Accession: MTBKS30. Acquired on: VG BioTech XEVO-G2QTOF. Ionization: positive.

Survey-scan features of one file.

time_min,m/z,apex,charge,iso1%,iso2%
4.06,733.721,5.0e2,1,45,-
4.06,441.153,8.9e2,1,28,-
4.06,457.113,4.6e2,-,-,-
4.06,503.245,6.7e2,-,-,-
4.06,241.146,5.4e2,-,-,-
4.07,608.291,7.4e2,-,-,-
4.07,241.143,6.3e2,-,-,-
4.07,135.117,5.7e2,-,-,-
4.07,667.235,4.1e2,-,-,-
4.07,182.191,9.9e2,-,-,-
4.07,271.632,6.8e2,-,-,-
4.07,301.036,5.0e2,-,-,-
4.07,467.112,4.6e2,-,-,-
4.07,666.220,1.2e3,1,44,-
4.07,516.188,8.7e2,-,-,-
4.07,181.086,8.2e2,-,-,-
4.07,374.181,4.1e2,-,-,-
4.07,178.132,4.6e2,-,-,-
4.07,427.173,3.8e2,-,-,-
4.08,224.137,7.9e2,-,-,-
4.08,491.155,3.8e2,-,-,-
4.08,227.166,9.2e2,-,-,-
4.08,1008.456,7.9e2,1,74,-
4.08,286.132,5.1e2,-,-,-
4.08,622.280,4.9e2,-,-,-
4.08,205.126,4.6e2,-,-,-
4.08,1071.361,4.3e2,-,-,-
4.08,448.254,4.6e2,-,-,-
4.08,1070.372,8.0e2,1,44,-
4.08,207.138,5.7e2,-,-,-
4.09,271.633,9.0e2,2,43,-
4.09,622.271,6.0e2,-,-,-
4.09,589.275,5.9e2,-,-,-
4.09,441.144,4.2e2,-,-,-
4.09,648.211,9.5e2,-,-,-
4.09,192.149,6.5e2,-,-,-
4.09,467.112,4.8e2,-,-,-
4.09,778.249,7.4e2,-,-,-
4.09,609.290,7.4e2,-,-,-
4.09,1138.538,4.6e2,-,-,-
4.09,182.988,3.7e2,-,-,-
4.09,924.298,5.2e2,-,-,-
4.09,1055.372,3.9e2,-,-,-
4.09,1138.518,7.7e2,-,-,-
4.09,448.099,4.4e2,-,-,-
4.09,572.215,4.3e2,-,-,-
4.09,227.163,6.1e2,-,-,-
4.10,211.166,7.0e2,1,17,-
4.10,1054.383,6.0e2,-,-,-
4.10,182.190,7.3e2,-,-,-
4.10,207.136,3.7e2,-,-,-
4.10,173.132,4.5e2,-,-,-
4.10,452.117,1.2e3,-,-,-
4.10,211.170,7.6e2,-,-,-
4.10,924.285,4.8e2,-,-,-
4.10,898.241,6.5e2,-,-,-
4.11,924.304,3.8e2,-,-,-
4.11,571.216,1.0e3,-,-,-
4.11,448.111,3.7e2,-,-,-
4.11,134.104,5.6e2,-,-,-
4.11,982.383,4.8e2,-,-,-
4.11,149.133,4.6e2,-,-,-
4.12,110.020,7.2e2,-,-,-
4.12,372.210,6.8e2,-,-,-
4.12,578.330,6.3e2,-,-,-
4.13,667.224,6.4e2,-,-,-
4.13,182.985,4.1e2,-,-,-
4.13,534.260,4.8e2,-,-,-
4.13,981.373,5.3e2,-,-,-
4.13,646.266,5.0e2,1,47,-
4.13,503.251,4.9e2,-,-,-
4.13,223.138,3.8e2,-,-,-
4.13,898.198,1.1e3,-,-,-
4.13,285.039,4.6e2,-,-,-
4.13,666.246,4.5e2,-,-,-
4.14,898.230,8.8e2,-,-,-
4.14,447.091,7.3e2,-,-,-
4.14,477.202,6.2e2,-,-,-
4.14,664.209,9.5e2,-,-,-
4.14,195.135,6.7e2,-,-,-
4.14,981.355,4.3e2,-,-,-
4.14,448.102,7.1e2,-,-,-
4.14,662.253,4.0e2,-,-,-
4.15,648.224,4.5e2,-,-,-
4.15,477.195,9.9e2,-,-,-
4.15,664.198,6.0e2,-,-,-
4.16,452.120,6.3e2,-,-,-
4.16,643.174,4.2e2,-,-,-
4.16,288.058,9.1e2,-,-,-
4.16,664.221,6.4e2,1,28,-
4.16,662.264,4.6e2,-,-,-
4.16,315.147,3.7e2,-,-,-
4.19,576.265,8.5e2,-,-,-
4.19,671.171,6.6e2,-,-,-
4.19,207.140,5.0e2,-,-,-
4.19,650.227,4.3e2,-,-,-
4.19,576.275,7.0e2,-,-,-
4.19,315.135,5.5e2,-,-,-
4.19,653.158,5.0e2,-,-,-
4.19,371.205,5.8e2,-,-,-
4.19,667.227,9.3e2,-,-,-
4.19,649.224,5.7e2,-,-,-
4.19,671.163,4.9e2,-,-,-
4.20,503.253,7.0e2,-,-,-
4.20,371.211,5.3e2,-,-,-
4.20,835.276,1.1e3,1,37,-
4.20,668.230,7.9e2,-,-,-
4.21,581.207,6.3e2,1,42,-
4.21,604.253,4.0e2,-,-,-
4.21,225.148,3.9e2,-,-,-
4.22,620.247,5.3e2,-,-,-
4.22,503.242,4.9e2,-,-,-
4.22,648.205,7.7e2,-,-,-
4.22,835.268,6.2e2,-,-,-
4.22,648.216,8.8e2,-,-,-
4.22,163.039,6.7e2,-,-,-
4.22,552.109,5.8e2,-,-,-
4.22,620.259,8.3e2,-,-,-
4.22,621.252,4.5e2,-,-,-
4.22,634.249,4.4e2,-,-,-
4.22,177.054,4.1e2,-,-,-
4.23,652.248,6.3e2,-,-,-
4.23,207.158,4.8e2,-,-,-
4.23,407.168,4.1e2,-,-,-
4.23,303.050,8.2e2,-,-,-
4.23,604.260,5.3e2,-,-,-
4.23,707.227,6.6e2,-,-,-
4.23,435.166,5.0e2,-,-,-
4.23,630.202,4.9e2,1,42,35
4.24,705.240,3.8e2,-,-,-
4.24,111.019,5.3e2,-,-,-
4.24,666.214,4.9e2,-,-,-
4.24,414.229,3.8e2,-,-,-
4.24,834.294,7.0e2,-,-,-
4.24,634.234,5.6e2,1,40,-
4.25,207.138,9.0e2,-,-,-
4.25,835.283,4.0e2,-,-,-
4.25,834.256,4.0e2,-,-,-
4.25,295.101,3.9e2,-,-,-
4.25,652.246,8.2e2,-,-,-
4.25,225.149,5.9e2,-,-,-
4.25,664.209,5.2e2,1,40,-
4.25,579.191,4.0e2,-,-,-
4.25,705.228,4.8e2,-,-,-
4.25,405.131,4.0e2,-,-,-
4.25,169.977,3.9e2,-,-,-
4.26,321.096,5.1e2,-,-,-
4.26,455.194,4.6e2,-,-,-
4.26,207.136,7.9e2,-,-,-
4.26,130.064,6.7e2,-,-,-
4.26,545.195,4.5e2,-,-,-
4.26,450.121,6.4e2,-,-,-
4.26,618.232,5.9e2,-,-,-
4.26,295.093,5.3e2,-,-,-
4.26,207.065,6.1e2,-,-,-
4.26,707.240,3.8e2,-,-,-
4.26,473.200,5.2e2,-,-,-
4.26,545.206,4.6e2,1,49,-
4.26,705.234,4.3e2,-,-,-
4.27,274.091,5.1e2,-,-,-
4.27,235.169,4.2e2,-,-,-
4.27,329.054,5.0e2,-,-,-
4.27,668.228,4.4e2,-,-,-
4.28,246.095,6.6e2,-,-,-
4.28,483.214,5.1e2,-,-,-
4.28,188.070,6.4e2,-,-,-
4.28,225.150,5.6e2,-,-,-
4.28,110.020,5.5e2,-,-,-
4.28,193.157,4.0e2,-,-,-
4.28,130.066,4.9e2,-,-,-
4.28,151.111,9.2e2,-,-,-
4.28,628.180,7.7e2,-,-,-
4.29,225.145,5.0e2,-,-,-
4.29,529.214,4.8e2,-,-,-
4.29,667.227,1.1e3,-,-,-
4.29,450.113,7.1e2,-,-,-
4.29,372.212,6.6e2,-,-,-
4.30,695.298,4.3e2,-,-,-
4.30,723.292,3.8e2,-,-,-
4.30,236.144,9.8e2,-,-,-
4.30,465.191,5.5e2,-,-,-
4.30,340.151,4.0e2,-,-,-
4.30,652.226,5.0e2,-,-,-
4.30,636.231,4.6e2,-,-,-
4.30,655.172,7.4e2,-,-,-
4.30,512.202,4.2e2,-,-,-
4.31,225.146,3.8e2,-,-,-
4.31,637.158,7.2e2,-,-,-
4.31,651.234,1.0e3,-,-,-
4.31,450.122,5.0e2,-,-,-
4.31,842.365,4.7e2,-,-,-
4.31,628.169,4.4e2,-,-,-
4.31,484.200,8.8e2,-,-,-
4.31,637.171,7.8e2,-,-,-
4.31,235.168,4.3e2,-,-,-
4.31,167.034,4.2e2,-,-,-
4.31,292.094,3.7e2,-,-,-
4.32,177.055,6.2e2,-,-,-
4.32,841.355,1.1e3,-,-,-
4.32,245.095,5.2e2,-,-,-
4.32,207.137,6.3e2,-,-,-
4.32,273.089,5.5e2,-,-,-
4.32,652.233,5.3e2,-,-,-
4.33,376.283,4.1e2,-,-,-
4.33,620.222,8.2e2,-,-,-
4.33,842.349,4.9e2,-,-,-
4.33,401.155,5.2e2,-,-,-
4.33,652.256,4.4e2,-,-,-
4.33,405.138,4.0e2,-,-,-
4.33,1357.478,3.9e2,-,-,-
4.34,565.152,7.3e2,-,-,-
4.34,459.171,4.4e2,1,36,-
4.34,637.246,6.0e2,-,-,-
4.34,637.158,5.7e2,-,-,-
4.34,669.221,3.8e2,-,-,-
4.34,579.388,3.8e2,1,47,-
4.34,485.210,1.0e3,-,-,-
4.34,648.220,6.6e2,-,-,-
4.34,1356.481,5.1e2,-,-,-
4.34,837.282,3.9e2,-,-,-
4.35,210.160,6.1e2,-,-,-
4.35,163.037,5.3e2,-,-,-
4.35,636.250,5.3e2,-,-,-
4.35,416.265,8.2e2,-,-,-
4.36,149.132,5.5e2,-,-,-
4.36,210.157,7.9e2,-,-,-
4.36,134.104,5.5e2,-,-,-
4.36,662.233,4.4e2,-,-,-
4.36,668.237,7.3e2,-,-,-
4.36,173.133,4.2e2,-,-,-
4.36,565.156,5.3e2,-,-,-
4.37,513.213,4.5e2,-,-,-
4.37,337.131,4.1e2,-,-,-
4.37,287.056,8.7e2,-,-,-
4.38,111.021,4.4e2,-,-,-
4.38,177.057,3.8e2,-,-,-
4.38,662.220,4.6e2,-,-,-
4.38,405.127,9.2e2,-,-,-
4.38,499.183,4.7e2,-,-,-
4.38,163.039,5.7e2,-,-,-
4.39,560.270,4.5e2,-,-,-
4.39,775.278,4.2e2,-,-,-
4.39,579.395,3.8e2,-,-,-
4.40,235.168,3.7e2,-,-,-
4.40,573.195,4.2e2,1,42,-
4.40,375.239,5.7e2,-,-,-
4.40,186.956,4.4e2,-,-,-
4.40,110.020,4.4e2,-,-,-
4.40,663.246,3.7e2,-,-,-
4.41,595.175,6.6e2,-,-,-
4.41,606.275,6.2e2,1,46,-
4.41,560.273,3.9e2,-,-,-
4.41,664.222,5.1e2,-,-,-
4.41,595.167,8.2e2,-,-,-
4.41,416.266,9.4e2,-,-,-
4.41,664.203,3.7e2,-,-,-
4.41,666.227,3.7e2,-,-,-
4.42,1018.388,7.2e2,-,-,-
4.42,483.209,6.2e2,-,-,-
4.42,1018.432,8.3e2,-,-,-
4.42,141.090,4.1e2,-,-,-
4.42,788.181,3.9e2,-,-,-
4.42,371.202,1.1e3,-,-,-
4.42,317.064,5.0e2,-,-,-
4.42,787.207,4.4e2,-,-,-
4.42,662.219,7.7e2,-,-,-
4.42,606.267,6.5e2,1,27,-
4.42,416.262,1.1e3,1,30,-
4.43,151.112,6.4e2,-,-,-
4.43,1354.457,6.1e2,1,55,40
4.43,163.147,4.9e2,-,-,-
4.43,501.195,4.4e2,-,-,-
4.43,835.275,4.2e2,-,-,-
4.43,410.167,5.4e2,-,-,-
4.44,1354.474,4.7e2,1,71,51
4.44,527.189,4.8e2,-,-,-
4.44,662.239,6.6e2,-,-,-
4.44,1354.454,4.8e2,-,-,-
4.44,605.268,3.9e2,-,-,-
4.44,620.253,5.5e2,-,-,-
4.44,130.966,4.9e2,-,-,-
4.44,509.183,4.8e2,-,-,-
4.44,265.179,4.2e2,-,-,-
4.45,678.250,6.6e2,-,-,-
4.45,235.168,4.1e2,-,-,-
4.45,265.174,4.0e2,-,-,-
4.46,409.168,7.6e2,-,-,-
4.46,609.164,5.1e2,-,-,-
4.46,500.204,9.6e2,-,-,-
4.46,606.283,4.8e2,-,-,-
4.46,177.055,3.9e2,-,-,-
4.46,158.961,1.2e3,-,-,-
4.46,371.204,6.3e2,-,-,-
4.46,500.215,4.7e2,-,-,-
4.46,265.182,4.0e2,-,-,-
4.47,583.225,8.4e2,1,33,-
4.47,565.217,4.4e2,-,-,-
4.47,706.220,6.8e2,1,41,-
4.47,680.239,3.7e2,-,-,-
4.47,835.279,8.2e2,-,-,-
4.47,677.246,6.9e2,-,-,-
4.47,535.109,3.9e2,-,-,-
4.48,583.221,5.4e2,-,-,-
4.48,679.244,1.2e3,-,-,-
4.48,565.206,4.0e2,-,-,-
4.48,706.228,6.1e2,-,-,-
4.49,836.288,4.7e2,-,-,-
4.49,706.207,6.0e2,-,-,-
4.49,416.257,8.0e2,-,-,-
4.49,583.221,6.1e2,-,-,-
4.50,664.206,7.1e2,-,-,-
4.50,1020.394,5.0e2,-,-,-
4.50,225.591,3.7e2,-,-,-
4.51,449.114,7.5e2,1,19,-
4.51,638.242,4.2e2,-,-,-
4.51,677.240,5.2e2,-,-,-
4.51,633.217,4.2e2,-,-,-
4.51,637.261,8.8e2,-,-,-
4.51,411.162,6.0e2,-,-,-
4.51,772.193,3.8e2,-,-,-
4.51,648.286,4.0e2,-,-,-
4.51,643.168,6.6e2,-,-,-
4.51,661.249,5.0e2,-,-,-
4.52,637.252,1.2e3,-,-,-
4.52,673.219,6.3e2,-,-,-
4.52,107.085,5.3e2,-,-,-
4.52,741.426,4.4e2,-,-,-
4.52,691.236,9.5e2,-,-,-
4.52,393.189,8.3e2,-,-,-
4.52,741.406,7.7e2,-,-,-
4.52,225.595,4.6e2,-,-,-
4.52,147.117,3.8e2,-,-,-
4.53,595.315,1.0e3,-,-,-
4.53,135.080,9.1e2,1,12,-
4.53,425.125,4.6e2,1,28,-
4.53,673.211,8.2e2,-,-,-
4.53,164.035,4.0e2,-,-,-
4.53,1290.355,3.9e2,-,-,-
4.53,153.091,3.8e2,-,-,-
4.53,163.148,9.3e2,-,-,-
4.53,491.169,4.5e2,-,-,-
4.53,509.185,1.2e3,-,-,-
4.53,424.118,7.1e2,-,-,-
4.53,1338.438,6.7e2,1,85,-
4.53,1060.435,6.5e2,-,-,-
4.53,626.172,4.8e2,-,-,-
4.53,1034.405,3.9e2,-,-,-
4.54,606.260,9.1e2,1,33,-
4.54,607.144,4.6e2,-,-,-
4.54,626.161,4.5e2,-,-,-
4.54,778.254,1.1e3,1,44,16
4.54,1021.394,7.5e2,-,-,-
4.54,1060.415,6.2e2,1,49,-
4.54,121.102,5.2e2,-,-,-
4.54,510.189,4.5e2,-,-,-
4.54,1337.459,4.5e2,-,-,-
4.54,164.038,4.4e2,-,-,-
4.54,1295.412,3.9e2,-,-,-
4.54,661.238,3.9e2,-,-,-
4.54,964.499,3.7e2,-,-,-
4.54,606.269,7.5e2,-,-,-
4.54,528.193,4.4e2,-,-,-
4.54,1290.372,5.8e2,1,40,-
4.54,193.154,5.0e2,-,-,-
4.54,1337.420,1.0e3,1,56,-
4.54,673.230,4.9e2,1,42,-
4.54,1022.415,4.0e2,-,-,-
4.54,417.269,8.5e2,-,-,-
4.54,629.157,3.9e2,-,-,-
4.54,661.253,3.8e2,-,-,-
4.55,778.279,5.0e2,-,-,-
4.55,673.205,5.2e2,-,-,-
4.55,643.161,4.4e2,-,-,-
4.55,817.220,4.1e2,-,-,-
4.55,1337.437,7.3e2,-,-,-
4.55,211.171,6.9e2,-,-,-
4.55,425.129,3.7e2,-,-,-
4.55,449.109,7.8e2,-,-,-
4.55,664.213,6.8e2,-,-,-
4.55,1021.408,5.3e2,-,-,-
4.55,491.174,4.0e2,-,-,-
4.56,660.237,8.1e2,-,-,-
4.56,629.146,5.6e2,-,-,-
4.56,636.262,5.9e2,-,-,-
4.56,646.270,4.1e2,-,-,-
4.56,625.173,7.2e2,-,-,-
4.56,301.071,9.2e2,-,-,-
4.56,465.131,8.1e2,-,-,-
4.57,677.249,4.6e2,-,-,-
4.57,546.201,7.0e2,-,-,-
4.58,690.230,6.0e2,-,-,-
4.58,652.233,5.0e2,1,43,-
4.58,409.155,6.7e2,-,-,-
4.58,527.182,5.9e2,-,-,-
4.58,163.039,4.4e2,-,-,-
4.59,630.206,7.3e2,-,-,-
4.59,465.124,5.0e2,-,-,-
4.59,594.303,3.7e2,-,-,-
4.59,186.958,4.1e2,-,-,-
4.59,265.178,6.9e2,-,-,-
